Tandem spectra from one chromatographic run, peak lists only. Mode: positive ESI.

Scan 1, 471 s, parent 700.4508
[103.0438, 2]
[117.0959, 6]
[131.0752, 2]
[175.1366, 4]
[233.1756, 2]
[391.1948, 3]
[565.3188, 2]
[623.3586, 2]
[671.9525, 2]
[700.4512, 100]

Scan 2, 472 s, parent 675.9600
[117.0961, 100]
[157.1090, 34]
[175.1362, 79]
[233.1796, 58]
[405.2125, 36]
[521.2922, 46]
[637.3785, 44]
[649.9344, 38]
[672.4434, 61]
[672.9465, 49]

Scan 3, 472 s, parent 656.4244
[103.0442, 2]
[117.0955, 3]
[175.1375, 3]
[233.1782, 3]
[419.2271, 2]
[477.2682, 2]
[535.3110, 2]
[627.4247, 2]
[651.3934, 2]
[656.4247, 100]

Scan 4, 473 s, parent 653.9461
[103.0427, 36]
[117.0951, 100]
[175.1366, 71]
[186.1275, 37]
[233.1787, 49]
[361.1888, 32]
[419.2283, 43]
[627.4205, 37]
[650.4359, 52]
[651.3925, 36]

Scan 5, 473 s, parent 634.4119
[117.0953, 4]
[157.1085, 2]
[175.1376, 2]
[313.2011, 1]
[375.2001, 2]
[433.2420, 1]
[491.2841, 1]
[549.3243, 1]
[607.3708, 1]
[634.4112, 100]

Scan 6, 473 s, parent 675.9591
[115.0804, 20]
[117.0965, 56]
[175.1366, 57]
[186.1290, 23]
[405.2117, 19]
[463.2532, 27]
[637.3757, 25]
[672.4487, 100]
[672.9489, 46]
[673.4610, 32]

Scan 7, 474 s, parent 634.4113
[117.0953, 4]
[175.1370, 3]
[375.2026, 2]
[433.2407, 2]
[491.2831, 2]
[549.3241, 2]
[605.4073, 2]
[605.9105, 2]
[607.3703, 2]
[634.4108, 100]

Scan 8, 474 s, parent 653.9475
[103.0442, 39]
[115.0815, 33]
[117.0963, 100]
[157.1272, 33]
[175.1367, 52]
[233.1751, 32]
[361.1841, 34]
[419.2271, 54]
[650.4418, 87]
[650.9408, 48]

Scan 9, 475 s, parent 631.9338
[115.0806, 45]
[117.0956, 100]
[175.1376, 94]
[375.2006, 84]
[433.2426, 71]
[491.2861, 43]
[605.4008, 73]
[607.3655, 60]
[628.4166, 80]
[629.4382, 52]

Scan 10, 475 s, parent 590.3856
[117.0956, 6]
[131.0741, 16]
[157.1259, 4]
[175.1407, 3]
[554.3765, 31]
[554.8735, 27]
[555.3781, 11]
[555.8714, 3]
[587.3970, 5]
[590.3841, 100]

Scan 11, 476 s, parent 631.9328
[103.0438, 33]
[117.0957, 72]
[157.1047, 31]
[313.1981, 28]
[375.2000, 30]
[433.2434, 29]
[605.4089, 31]
[607.3565, 37]
[628.4215, 100]
[628.9288, 43]

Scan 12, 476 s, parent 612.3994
[117.0596, 2]
[117.0949, 4]
[175.1367, 3]
[389.2208, 3]
[389.2528, 2]
[552.3618, 2]
[576.8890, 2]
[583.3953, 4]
[583.8986, 2]
[612.3973, 100]

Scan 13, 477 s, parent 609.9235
[117.0596, 38]
[117.0958, 100]
[175.1371, 71]
[389.2191, 46]
[505.2985, 36]
[583.3909, 98]
[583.8988, 46]
[606.7207, 35]
[607.3848, 55]
[607.4492, 35]

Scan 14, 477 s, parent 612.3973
[117.0600, 3]
[117.0960, 6]
[175.1358, 3]
[389.2163, 2]
[447.2593, 4]
[505.2972, 2]
[563.3441, 2]
[583.3980, 5]
[583.8994, 4]
[612.3991, 100]

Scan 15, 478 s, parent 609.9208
[117.0955, 100]
[175.1366, 82]
[389.2174, 91]
[447.2661, 57]
[505.3009, 66]
[563.3405, 60]
[583.3944, 83]
[583.9022, 73]
[606.4085, 66]
[607.0508, 57]

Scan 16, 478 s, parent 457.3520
[95.0907, 6]
[109.1047, 6]
[149.1020, 6]
[165.0962, 82]
[166.0961, 8]
[177.0922, 8]
[205.1253, 19]
[337.2144, 7]
[441.3316, 8]
[457.3498, 100]

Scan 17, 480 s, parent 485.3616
[197.0877, 4]
[321.2784, 26]
[322.2792, 4]
[399.3256, 4]
[482.2623, 13]
[482.3157, 3]
[482.3708, 17]
[483.2686, 7]
[483.3829, 100]
[485.3617, 73]

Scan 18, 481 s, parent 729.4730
[99.0863, 2]
[103.0439, 2]
[117.0950, 8]
[157.1094, 3]
[175.1371, 5]
[233.1787, 3]
[389.2534, 3]
[623.3615, 3]
[681.4003, 2]
[729.4713, 100]

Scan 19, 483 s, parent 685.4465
[117.0960, 5]
[175.1372, 5]
[186.1279, 2]
[233.1780, 2]
[389.2570, 3]
[419.2288, 3]
[535.3115, 2]
[593.3526, 2]
[651.3900, 2]
[685.4451, 100]

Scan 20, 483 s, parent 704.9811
[103.0423, 35]
[117.0945, 77]
[157.1108, 30]
[175.1362, 100]
[186.1276, 44]
[233.1787, 38]
[521.2986, 30]
[637.3793, 36]
[695.4230, 31]
[701.4725, 66]

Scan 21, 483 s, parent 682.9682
[103.0440, 33]
[117.0954, 100]
[147.0701, 31]
[175.1360, 79]
[233.1771, 39]
[313.1999, 30]
[361.1862, 32]
[419.2268, 33]
[651.3940, 36]
[679.4498, 30]

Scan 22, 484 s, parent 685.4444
[103.0440, 3]
[117.0958, 5]
[175.1368, 5]
[186.1268, 2]
[389.2542, 3]
[419.2326, 2]
[477.2642, 2]
[593.3517, 3]
[651.3932, 3]
[685.4457, 100]

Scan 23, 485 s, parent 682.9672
[117.0951, 100]
[157.1268, 36]
[175.1370, 80]
[233.1775, 42]
[419.2215, 34]
[477.2698, 42]
[535.3064, 33]
[593.3542, 33]
[651.3938, 53]
[679.4600, 89]

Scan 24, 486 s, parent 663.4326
[103.0432, 2]
[117.0962, 4]
[175.1382, 3]
[186.1268, 3]
[433.2428, 2]
[447.2929, 2]
[491.2855, 2]
[549.3218, 2]
[661.4579, 2]
[663.4313, 100]

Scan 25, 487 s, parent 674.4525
[99.0853, 54]
[117.0947, 100]
[175.1380, 62]
[233.1780, 55]
[477.2626, 55]
[651.3870, 62]
[670.9299, 54]
[671.4427, 100]
[671.9181, 86]
[672.4385, 73]

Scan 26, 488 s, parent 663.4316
[117.0950, 4]
[157.1074, 3]
[175.1359, 4]
[233.1753, 2]
[371.2458, 2]
[389.2510, 3]
[433.2481, 2]
[491.2813, 2]
[549.3266, 3]
[663.4327, 100]

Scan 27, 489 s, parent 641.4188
[117.0962, 5]
[175.1370, 4]
[233.1769, 2]
[389.2169, 3]
[389.2524, 2]
[447.2618, 4]
[563.3413, 2]
[612.4110, 5]
[612.9152, 4]
[641.4182, 100]

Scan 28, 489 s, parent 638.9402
[87.0494, 58]
[108.0921, 55]
[117.0601, 49]
[117.0948, 78]
[157.1268, 46]
[175.1373, 57]
[447.2617, 57]
[505.3114, 55]
[612.4186, 100]
[612.9226, 61]

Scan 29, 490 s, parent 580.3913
[87.0507, 48]
[117.0953, 82]
[157.1272, 36]
[331.2110, 55]
[371.2412, 51]
[389.2503, 77]
[447.2940, 100]
[505.3359, 83]
[577.3717, 41]
[578.3268, 35]

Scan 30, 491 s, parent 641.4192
[117.0591, 3]
[117.0953, 5]
[175.1358, 2]
[389.2196, 2]
[447.2622, 3]
[505.2984, 2]
[563.3464, 2]
[612.4153, 4]
[612.9162, 4]
[641.4182, 100]

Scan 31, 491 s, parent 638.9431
[117.0963, 100]
[175.1357, 69]
[389.2152, 41]
[389.2527, 38]
[447.2966, 47]
[505.2965, 35]
[612.4150, 77]
[612.9201, 51]
[621.3903, 42]
[635.4130, 59]

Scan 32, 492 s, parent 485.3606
[483.3826, 12]
[485.3616, 100]

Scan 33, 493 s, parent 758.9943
[117.0958, 7]
[157.1077, 3]
[175.1373, 7]
[186.1274, 4]
[233.1778, 3]
[313.2019, 3]
[389.2520, 3]
[681.4028, 3]
[739.4447, 4]
[758.9933, 100]

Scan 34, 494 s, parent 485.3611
[483.3826, 14]
[485.3618, 100]

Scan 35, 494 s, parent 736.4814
[99.0845, 2]
[117.0953, 6]
[157.1080, 3]
[157.1277, 3]
[175.1376, 4]
[186.1288, 3]
[233.1775, 3]
[389.2604, 2]
[695.4251, 3]
[736.4779, 100]

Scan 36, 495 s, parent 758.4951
[117.0951, 11]
[157.1066, 3]
[175.1357, 8]
[186.1296, 3]
[233.1778, 4]
[313.2003, 3]
[389.2557, 3]
[623.3619, 4]
[681.4034, 3]
[758.4911, 100]

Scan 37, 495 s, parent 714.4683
[103.0436, 2]
[117.0954, 7]
[175.1363, 5]
[186.1293, 3]
[233.1784, 3]
[389.2528, 3]
[419.2238, 2]
[477.2661, 2]
[709.4345, 3]
[714.4659, 100]

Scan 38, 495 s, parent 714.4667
[103.0437, 3]
[117.0947, 6]
[175.1367, 4]
[186.1291, 3]
[389.2512, 3]
[419.2274, 3]
[535.3104, 3]
[593.3524, 2]
[651.3939, 3]
[714.4670, 100]

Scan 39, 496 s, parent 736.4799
[117.0960, 8]
[157.1081, 3]
[157.1269, 2]
[175.1367, 6]
[186.1298, 3]
[389.2550, 3]
[579.3362, 2]
[637.3762, 3]
[695.4208, 3]
[736.4791, 100]

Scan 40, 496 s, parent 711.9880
[108.0914, 30]
[117.0955, 77]
[157.1270, 29]
[175.1358, 100]
[361.1862, 33]
[389.2563, 36]
[477.2655, 29]
[535.3111, 30]
[651.3823, 30]
[709.4479, 36]

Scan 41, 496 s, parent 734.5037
[103.0442, 35]
[117.0963, 100]
[157.1096, 36]
[157.1261, 33]
[175.1375, 57]
[233.1789, 32]
[405.2075, 28]
[447.2950, 28]
[521.2925, 33]
[637.3828, 34]

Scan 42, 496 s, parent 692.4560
[117.0948, 5]
[157.1284, 3]
[175.1375, 5]
[186.1294, 2]
[233.1762, 2]
[331.2131, 2]
[375.2037, 2]
[491.2836, 2]
[665.4154, 3]
[692.4537, 100]

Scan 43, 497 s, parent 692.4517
[99.0854, 2]
[117.0953, 5]
[157.1092, 2]
[175.1378, 4]
[375.1970, 2]
[389.2503, 3]
[433.2455, 3]
[491.2811, 2]
[665.4039, 3]
[692.4534, 100]

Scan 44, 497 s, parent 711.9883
[103.0435, 48]
[117.0960, 97]
[157.1264, 50]
[175.1359, 100]
[205.1104, 42]
[389.2555, 46]
[419.2262, 48]
[447.2940, 41]
[708.4789, 100]
[709.4442, 65]

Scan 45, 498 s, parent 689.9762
[117.0952, 100]
[157.1241, 44]
[175.1373, 98]
[233.1769, 59]
[375.1995, 37]
[389.2513, 37]
[433.2383, 71]
[447.2926, 39]
[491.2818, 39]
[665.4141, 40]

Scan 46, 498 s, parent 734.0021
[99.0858, 25]
[117.0947, 40]
[157.1070, 23]
[157.1276, 20]
[175.1368, 46]
[233.1768, 24]
[306.2829, 25]
[729.9867, 20]
[730.4910, 100]
[730.9910, 57]

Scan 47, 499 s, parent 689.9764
[117.0951, 100]
[175.1359, 87]
[186.1279, 34]
[233.1791, 30]
[375.2007, 30]
[389.2533, 45]
[433.2416, 37]
[607.3665, 32]
[663.4431, 30]
[665.4050, 30]

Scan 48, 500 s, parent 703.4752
[117.0946, 92]
[157.1263, 33]
[175.1374, 58]
[177.1155, 32]
[447.2982, 36]
[477.2662, 32]
[593.3534, 42]
[699.9454, 56]
[700.4502, 100]
[700.9622, 51]

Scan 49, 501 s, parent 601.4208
[117.0962, 97]
[175.1351, 60]
[233.1785, 36]
[313.2007, 49]
[331.2094, 49]
[389.2509, 83]
[447.2921, 100]
[505.3271, 38]
[563.3744, 60]
[599.6892, 38]

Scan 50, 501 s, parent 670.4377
[117.0604, 2]
[117.0957, 7]
[175.1355, 4]
[233.1744, 3]
[389.2225, 3]
[447.2581, 3]
[563.3417, 3]
[641.4396, 4]
[641.9431, 3]
[670.4391, 100]

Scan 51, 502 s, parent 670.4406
[117.0591, 2]
[117.0961, 6]
[175.1363, 5]
[313.2017, 2]
[389.2551, 2]
[447.2649, 3]
[505.3493, 2]
[641.4322, 2]
[641.9451, 3]
[670.4395, 100]

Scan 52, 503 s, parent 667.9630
[117.0958, 98]
[157.1268, 31]
[175.1365, 71]
[233.1793, 54]
[389.2523, 29]
[505.3010, 35]
[641.9415, 32]
[664.7628, 84]
[665.1042, 100]
[665.4340, 63]

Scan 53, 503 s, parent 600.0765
[89.0650, 44]
[117.0961, 66]
[175.1353, 59]
[313.2024, 47]
[371.2375, 37]
[389.2536, 68]
[447.2972, 100]
[505.3354, 48]
[539.3044, 41]
[597.3459, 44]

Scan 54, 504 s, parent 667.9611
[117.0954, 58]
[175.1372, 46]
[389.2148, 33]
[447.2572, 28]
[447.2884, 28]
[641.4418, 50]
[664.7674, 72]
[665.0984, 100]
[665.4425, 63]
[665.7606, 32]

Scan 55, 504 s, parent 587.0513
[99.0854, 7]
[117.0972, 12]
[175.1370, 6]
[331.2098, 6]
[389.2523, 6]
[447.2892, 9]
[462.2773, 6]
[495.2805, 6]
[584.7069, 6]
[587.0472, 100]

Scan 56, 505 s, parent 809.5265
[117.0952, 9]
[157.1079, 5]
[175.1359, 9]
[186.1290, 5]
[233.1749, 5]
[389.2544, 5]
[551.3038, 4]
[725.4313, 4]
[783.4702, 4]
[809.5273, 100]

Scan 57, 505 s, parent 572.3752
[117.0950, 14]
[157.1254, 10]
[313.2006, 10]
[331.2122, 10]
[389.2516, 17]
[447.2912, 22]
[505.3411, 11]
[567.3381, 10]
[570.3605, 10]
[572.3744, 100]

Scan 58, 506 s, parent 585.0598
[117.0936, 100]
[175.1349, 50]
[177.1182, 56]
[389.2513, 79]
[437.2347, 70]
[447.2998, 82]
[505.3348, 56]
[553.3150, 60]
[582.3590, 52]
[583.3962, 58]

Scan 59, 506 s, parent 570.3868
[117.0959, 58]
[133.0889, 40]
[175.1353, 41]
[389.2504, 100]
[393.2098, 46]
[440.2693, 37]
[447.2958, 41]
[505.3318, 49]
[527.3306, 31]
[567.3565, 46]

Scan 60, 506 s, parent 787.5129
[117.0958, 7]
[157.1067, 3]
[157.1257, 4]
[175.1372, 5]
[186.1289, 4]
[233.1794, 4]
[389.2527, 4]
[681.4057, 3]
[739.4463, 3]
[787.5146, 100]

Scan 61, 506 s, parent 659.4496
[87.0492, 42]
[117.0597, 44]
[117.0952, 62]
[133.0886, 56]
[175.1364, 100]
[233.1770, 40]
[389.2165, 68]
[447.2565, 43]
[656.9349, 47]
[657.4427, 48]

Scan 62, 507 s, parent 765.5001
[115.0793, 3]
[117.0950, 7]
[175.1371, 5]
[186.1271, 4]
[233.1802, 4]
[389.2557, 4]
[447.2941, 3]
[695.4215, 4]
[753.4591, 3]
[765.4996, 100]

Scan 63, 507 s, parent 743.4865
[87.0489, 4]
[117.0953, 6]
[175.1380, 5]
[186.1284, 5]
[233.1788, 4]
[389.2556, 4]
[419.2269, 4]
[447.2909, 4]
[535.3058, 3]
[743.4864, 100]

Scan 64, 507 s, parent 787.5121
[117.0955, 8]
[157.1071, 4]
[175.1360, 7]
[186.1282, 4]
[233.1788, 5]
[447.2949, 3]
[623.3600, 4]
[681.4031, 3]
[739.4437, 5]
[787.5126, 100]

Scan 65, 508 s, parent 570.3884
[117.0958, 100]
[175.1361, 77]
[255.1600, 43]
[389.2488, 66]
[393.2124, 46]
[447.2935, 93]
[505.3329, 56]
[509.2968, 52]
[567.0286, 44]
[567.3436, 75]

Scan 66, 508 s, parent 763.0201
[115.0798, 41]
[117.0951, 100]
[157.1084, 52]
[157.1269, 47]
[175.1366, 98]
[233.1788, 51]
[389.2502, 36]
[447.2932, 37]
[753.4619, 44]
[759.5134, 62]

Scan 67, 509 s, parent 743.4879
[103.0438, 4]
[117.0959, 6]
[175.1369, 4]
[233.1794, 4]
[389.2542, 3]
[447.2943, 3]
[477.2679, 3]
[535.3092, 3]
[593.3536, 3]
[743.4871, 100]

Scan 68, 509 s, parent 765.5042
[103.0436, 3]
[117.0958, 8]
[175.1370, 6]
[233.1798, 4]
[389.2546, 4]
[405.2093, 3]
[579.3334, 3]
[695.4243, 3]
[753.4586, 4]
[765.5005, 100]

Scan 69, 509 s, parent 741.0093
[117.0958, 100]
[157.1088, 58]
[157.1250, 42]
[175.1361, 95]
[233.1800, 47]
[361.1857, 41]
[389.2570, 50]
[477.2690, 40]
[535.3125, 38]
[737.4966, 43]

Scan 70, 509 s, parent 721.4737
[117.0951, 7]
[157.1091, 3]
[175.1374, 6]
[186.1282, 4]
[233.1782, 4]
[389.2515, 3]
[447.2953, 3]
[491.2881, 4]
[607.3651, 3]
[721.4737, 100]

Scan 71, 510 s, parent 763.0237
[99.0853, 24]
[117.0953, 72]
[175.1364, 44]
[389.2533, 26]
[405.2141, 24]
[521.2930, 24]
[637.3812, 25]
[759.0104, 23]
[759.5129, 100]
[760.0141, 76]

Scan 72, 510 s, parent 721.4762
[117.0955, 6]
[175.1375, 6]
[233.1769, 3]
[389.2500, 3]
[433.2401, 3]
[447.2909, 3]
[491.2834, 2]
[549.3228, 3]
[607.3634, 3]
[721.4747, 100]

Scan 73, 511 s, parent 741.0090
[87.0503, 42]
[117.0961, 100]
[157.1259, 63]
[175.1373, 99]
[233.1769, 57]
[419.2263, 47]
[447.2953, 53]
[505.3370, 46]
[737.4983, 92]
[738.0003, 44]

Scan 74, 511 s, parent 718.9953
[103.0445, 38]
[117.0965, 100]
[157.1263, 37]
[175.1380, 88]
[186.1292, 49]
[233.1802, 54]
[375.2001, 33]
[433.2386, 41]
[607.3681, 40]
[715.4769, 36]

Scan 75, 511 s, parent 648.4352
[117.0963, 19]
[175.1372, 18]
[389.2523, 18]
[590.7325, 21]
[591.0598, 17]
[612.4173, 38]
[612.9222, 17]
[613.4176, 14]
[627.3559, 12]
[648.4257, 100]

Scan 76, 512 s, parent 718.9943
[115.0790, 53]
[117.0939, 100]
[157.1234, 57]
[175.1371, 86]
[186.1284, 48]
[233.1775, 60]
[389.2521, 61]
[433.2445, 54]
[447.2872, 51]
[715.4844, 59]

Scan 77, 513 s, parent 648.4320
[117.0955, 24]
[157.1249, 7]
[175.1381, 9]
[389.2539, 12]
[447.2925, 13]
[612.4158, 25]
[612.9236, 18]
[613.4215, 12]
[645.0845, 9]
[648.4243, 100]

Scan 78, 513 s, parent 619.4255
[115.0802, 41]
[117.0956, 97]
[133.0899, 58]
[175.1368, 100]
[177.1149, 46]
[389.2529, 70]
[447.2903, 50]
[505.3368, 70]
[539.3045, 43]
[597.3463, 73]

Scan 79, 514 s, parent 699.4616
[117.0586, 3]
[117.0951, 6]
[175.1366, 3]
[186.1270, 3]
[233.1778, 3]
[389.2479, 3]
[447.2668, 2]
[447.2954, 3]
[563.3414, 3]
[699.4608, 100]

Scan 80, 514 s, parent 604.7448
[115.0802, 38]
[117.0950, 100]
[175.1363, 56]
[177.1178, 38]
[233.1762, 37]
[389.2544, 76]
[447.2994, 68]
[505.3344, 55]
[553.3197, 59]
[563.3734, 48]

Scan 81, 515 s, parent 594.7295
[117.0939, 16]
[133.0895, 12]
[313.2029, 10]
[389.2522, 15]
[447.2941, 15]
[591.3884, 81]
[591.7188, 100]
[592.0577, 71]
[592.3902, 24]
[592.7263, 15]

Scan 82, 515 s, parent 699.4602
[117.0955, 5]
[175.1370, 3]
[233.1769, 3]
[389.2229, 3]
[389.2494, 4]
[447.2605, 3]
[447.2919, 3]
[505.3107, 2]
[563.3460, 3]
[699.4605, 100]

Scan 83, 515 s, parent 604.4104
[117.0956, 100]
[175.1375, 35]
[233.1779, 34]
[331.2126, 48]
[389.2531, 52]
[447.2932, 67]
[491.3055, 39]
[505.3363, 55]
[601.3994, 34]
[604.4063, 37]

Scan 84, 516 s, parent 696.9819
[117.0579, 43]
[117.0950, 81]
[175.1376, 100]
[389.2170, 60]
[447.2743, 47]
[505.3015, 51]
[563.3419, 44]
[621.3842, 36]
[670.4544, 40]
[693.4694, 46]

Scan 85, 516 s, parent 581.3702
[87.0495, 8]
[117.0945, 24]
[175.1382, 12]
[313.2018, 8]
[331.2120, 10]
[363.1612, 10]
[389.2504, 19]
[447.2923, 13]
[563.3811, 9]
[581.3716, 100]

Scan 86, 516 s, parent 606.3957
[117.0959, 10]
[175.1375, 6]
[313.2003, 8]
[389.2527, 12]
[447.2923, 8]
[505.3375, 6]
[549.3474, 5]
[603.4132, 8]
[604.3791, 6]
[606.3980, 100]

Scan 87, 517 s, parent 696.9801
[117.0960, 100]
[175.1366, 56]
[233.1793, 41]
[389.2485, 47]
[447.2637, 46]
[447.2899, 52]
[505.3053, 41]
[670.4570, 61]
[693.4681, 60]
[693.9731, 41]

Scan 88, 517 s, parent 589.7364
[117.0951, 100]
[133.0892, 40]
[175.1377, 63]
[233.1765, 39]
[331.2113, 37]
[389.2513, 74]
[393.2097, 69]
[447.2942, 95]
[505.3305, 49]
[563.3776, 44]

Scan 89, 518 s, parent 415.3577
[109.0708, 4]
[123.0835, 6]
[145.1052, 4]
[151.0791, 100]
[152.0823, 16]
[165.0959, 3]
[177.0917, 6]
[191.1101, 24]
[192.1145, 6]

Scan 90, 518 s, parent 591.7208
[117.0960, 15]
[313.2010, 5]
[331.2172, 7]
[389.2509, 11]
[393.2128, 8]
[447.2931, 9]
[505.3338, 7]
[563.3701, 5]
[567.3400, 6]
[591.7200, 100]

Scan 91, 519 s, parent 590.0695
[117.0955, 89]
[133.0906, 51]
[331.2079, 43]
[389.2551, 100]
[393.2108, 70]
[447.2881, 85]
[505.3401, 62]
[509.2960, 41]
[563.3735, 43]
[567.3292, 39]

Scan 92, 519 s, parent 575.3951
[99.0845, 47]
[117.0964, 82]
[175.1343, 63]
[313.1989, 58]
[331.2098, 46]
[349.1827, 45]
[389.2477, 100]
[447.2911, 65]
[505.3319, 61]
[523.3091, 46]

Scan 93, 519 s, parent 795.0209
[117.0953, 6]
[157.1273, 4]
[175.1362, 7]
[186.1262, 4]
[233.1775, 4]
[579.3338, 3]
[637.3704, 4]
[695.4176, 4]
[753.4628, 4]
[795.0208, 100]

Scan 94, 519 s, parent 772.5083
[117.0956, 7]
[157.1073, 3]
[157.1259, 3]
[175.1369, 6]
[186.1266, 4]
[389.2509, 3]
[419.2244, 3]
[709.4373, 3]
[767.4733, 4]
[772.5074, 100]

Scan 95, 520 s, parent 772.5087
[103.0423, 3]
[117.0954, 8]
[157.1255, 3]
[175.1364, 5]
[186.1272, 4]
[233.1773, 5]
[419.2280, 3]
[709.4398, 3]
[767.4787, 3]
[772.5070, 100]

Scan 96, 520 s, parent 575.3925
[99.0849, 49]
[117.0958, 99]
[133.0905, 69]
[175.1367, 68]
[313.2028, 44]
[389.2500, 76]
[447.2953, 100]
[505.3322, 90]
[563.3724, 44]
[573.4205, 48]

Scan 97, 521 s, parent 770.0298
[99.0855, 37]
[117.0947, 100]
[175.1354, 65]
[186.1278, 44]
[233.1770, 63]
[389.2523, 39]
[447.2973, 38]
[593.3527, 40]
[709.4349, 38]
[766.5161, 47]

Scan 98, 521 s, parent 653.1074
[115.0810, 55]
[117.0958, 100]
[133.0890, 68]
[175.1364, 89]
[177.1166, 66]
[447.2928, 71]
[563.3608, 42]
[595.3966, 43]
[650.4191, 68]
[650.7563, 44]

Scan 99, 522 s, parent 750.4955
[117.0962, 7]
[157.1267, 3]
[175.1366, 4]
[389.2540, 5]
[433.2434, 3]
[747.4838, 12]
[747.8204, 10]
[748.1580, 7]
[748.4943, 4]
[750.4963, 100]

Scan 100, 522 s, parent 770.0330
[99.0849, 38]
[117.0956, 100]
[157.1075, 37]
[157.1273, 38]
[175.1359, 66]
[233.1801, 38]
[389.2501, 41]
[447.3004, 41]
[766.5269, 90]
[767.4835, 35]

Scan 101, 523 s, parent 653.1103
[117.0956, 100]
[133.0897, 32]
[157.1279, 29]
[175.1367, 44]
[389.2530, 38]
[447.2935, 36]
[505.3312, 41]
[525.2873, 30]
[563.3832, 29]
[650.0851, 27]

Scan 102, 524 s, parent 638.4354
[117.0950, 100]
[133.0906, 56]
[175.1349, 75]
[177.1191, 40]
[389.2520, 82]
[447.2929, 68]
[505.3367, 65]
[563.3798, 56]
[597.3498, 48]
[635.4050, 52]

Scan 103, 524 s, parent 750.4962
[117.0959, 7]
[157.1276, 4]
[175.1373, 5]
[389.2535, 4]
[723.4559, 4]
[747.4854, 8]
[747.8185, 9]
[748.1603, 6]
[748.4908, 4]
[750.4966, 100]

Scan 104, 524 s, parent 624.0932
[117.0956, 100]
[133.0908, 45]
[175.1383, 56]
[389.2562, 53]
[447.2932, 66]
[505.3401, 52]
[620.7383, 55]
[621.0715, 54]
[621.4177, 60]
[622.0356, 81]

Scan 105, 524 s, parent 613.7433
[99.0849, 7]
[117.0947, 12]
[175.1371, 8]
[389.2535, 9]
[447.2934, 10]
[610.7341, 100]
[611.0702, 75]
[611.4050, 60]
[611.7381, 24]
[612.0701, 7]

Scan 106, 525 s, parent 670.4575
[117.0957, 6]
[175.1371, 4]
[233.1786, 3]
[331.2130, 3]
[389.2511, 5]
[447.2945, 7]
[505.3354, 6]
[563.3775, 4]
[621.4200, 4]
[670.4583, 100]

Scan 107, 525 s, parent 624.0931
[115.0811, 38]
[117.0957, 100]
[144.0806, 38]
[175.1367, 60]
[233.1765, 41]
[389.2537, 60]
[447.2948, 54]
[505.3398, 51]
[621.4189, 53]
[622.0274, 80]

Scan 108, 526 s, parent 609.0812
[115.0797, 47]
[117.0956, 100]
[133.0912, 40]
[175.1375, 58]
[389.2510, 64]
[447.2910, 67]
[505.3335, 84]
[606.0655, 60]
[606.3932, 79]
[606.7278, 45]

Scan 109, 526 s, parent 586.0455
[117.0955, 14]
[175.1365, 12]
[313.1998, 5]
[371.2429, 6]
[389.2538, 19]
[447.2934, 13]
[505.3341, 7]
[582.8692, 16]
[583.3788, 8]
[586.0429, 100]

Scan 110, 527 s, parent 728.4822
[99.0856, 3]
[117.0591, 3]
[117.0958, 6]
[175.1366, 4]
[233.1775, 3]
[389.2523, 4]
[447.2605, 3]
[447.2907, 5]
[505.2999, 3]
[728.4810, 100]

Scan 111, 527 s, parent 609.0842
[117.0955, 100]
[133.0902, 60]
[175.1378, 98]
[389.2508, 72]
[393.2144, 49]
[447.2922, 91]
[505.3353, 54]
[563.3750, 46]
[567.3328, 59]
[606.3896, 51]

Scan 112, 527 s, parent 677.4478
[117.0966, 18]
[133.0906, 14]
[175.1368, 13]
[641.4329, 23]
[641.9354, 14]
[674.1085, 51]
[674.4412, 78]
[674.7767, 46]
[675.1128, 22]
[677.4464, 100]

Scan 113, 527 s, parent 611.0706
[117.0951, 12]
[133.0901, 8]
[175.1370, 12]
[331.2089, 6]
[389.2530, 13]
[393.2107, 6]
[447.2947, 12]
[505.3374, 10]
[609.3695, 6]
[611.0673, 100]

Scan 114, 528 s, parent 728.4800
[99.0854, 3]
[117.0963, 7]
[157.1263, 4]
[175.1366, 6]
[389.2545, 4]
[447.2608, 4]
[447.2924, 5]
[621.3863, 3]
[679.4238, 3]
[728.4819, 100]

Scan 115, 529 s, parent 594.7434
[117.0956, 80]
[133.0900, 46]
[175.1359, 47]
[331.2113, 60]
[349.1872, 52]
[389.2463, 81]
[447.2901, 100]
[505.3355, 68]
[563.3731, 53]
[591.3769, 38]

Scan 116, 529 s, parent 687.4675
[89.0642, 76]
[115.0811, 75]
[117.0952, 75]
[133.0909, 100]
[175.1358, 65]
[177.1164, 69]
[629.4172, 81]
[684.1161, 73]
[684.4442, 65]
[685.4502, 63]

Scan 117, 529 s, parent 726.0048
[99.0853, 37]
[115.0788, 31]
[117.0588, 39]
[117.0956, 100]
[157.1260, 33]
[175.1370, 90]
[447.2581, 43]
[722.4927, 62]
[722.9979, 60]
[723.4835, 35]

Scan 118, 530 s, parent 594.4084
[117.0956, 98]
[175.1362, 62]
[331.2089, 43]
[371.2396, 40]
[389.2525, 100]
[447.2946, 85]
[505.3340, 72]
[523.3082, 41]
[563.3696, 75]
[591.3747, 42]

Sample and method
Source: Mus musculus
MS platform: impact
Study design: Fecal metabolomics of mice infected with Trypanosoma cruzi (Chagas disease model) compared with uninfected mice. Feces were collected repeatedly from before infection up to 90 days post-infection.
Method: LC-MS C18 positive ESI, maXis Impact
Extract: 50% methanol
Time: day 7 post-infection
Health: healthy
Infection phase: post
Treatment: uninfected control
Material: feces
Latitude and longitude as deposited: 32.84 N, 117.26 W
Tags: Chagas, fecal, Trypanosoma cruzi
MassIVE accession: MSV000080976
